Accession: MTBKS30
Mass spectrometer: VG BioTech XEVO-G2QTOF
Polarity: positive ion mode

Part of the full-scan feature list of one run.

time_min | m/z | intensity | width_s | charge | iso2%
3.39 | 429.175 | 1.3e2 | 3 | - | -
3.39 | 838.388 | 1.3e2 | 3 | - | -
3.40 | 151.111 | 4.6e2 | 3 | - | -
3.40 | 171.100 | 3.0e2 | 2 | - | -
3.40 | 442.132 | 2.9e2 | 3 | 1 | -
3.40 | 179.034 | 2.7e2 | 3 | - | -
3.40 | 419.696 | 2.0e2 | 4 | - | -
3.40 | 149.133 | 2.0e2 | 2 | - | -
3.40 | 449.036 | 1.3e2 | 2 | - | -
3.40 | 413.178 | 1.3e2 | 2 | - | -
3.41 | 143.038 | 2.0e2 | 3 | - | -
3.41 | 355.107 | 1.8e2 | 2 | - | -
3.41 | 757.229 | 5.0e2 | 4 | 1 | -
3.41 | 371.207 | 2.6e2 | 2 | 1 | -
3.41 | 169.975 | 2.4e2 | 2 | - | -
3.41 | 404.160 | 2.1e2 | 4 | - | -
3.41 | 95.087 | 1.4e2 | 4 | - | -
3.41 | 709.219 | 1.3e2 | 3 | - | -
3.42 | 434.280 | 3.7e2 | 2 | - | -
3.42 | 709.198 | 2.2e2 | 8 | - | -
3.42 | 628.146 | 2.0e2 | 2 | - | -
3.42 | 481.106 | 2.0e2 | 2 | - | -
3.42 | 528.269 | 3.6e2 | 3 | - | -
3.42 | 319.042 | 3.2e2 | 3 | - | -
3.42 | 319.054 | 2.6e2 | 3 | - | -
3.42 | 404.147 | 1.9e2 | 3 | - | -
3.42 | 628.171 | 1.5e2 | 2 | - | -
3.43 | 240.159 | 3.1e2 | 6 | - | -
3.43 | 182.984 | 2.3e2 | 8 | - | -
3.43 | 167.138 | 1.8e2 | 1 | - | -
3.43 | 227.167 | 4.7e2 | 1 | - | -
3.43 | 395.070 | 2.9e2 | 3 | - | -
3.43 | 379.164 | 1.8e2 | 3 | - | -
3.43 | 193.154 | 1.7e2 | 1 | - | -
3.43 | 434.270 | 1.6e2 | 2 | - | -
3.44 | 240.163 | 4.5e2 | 2 | - | -
3.44 | 341.138 | 4.1e2 | 2 | - | -
3.44 | 111.020 | 3.3e2 | 10 | - | -
3.44 | 529.278 | 2.2e2 | 3 | - | -
3.44 | 379.182 | 2.8e2 | 2 | - | -
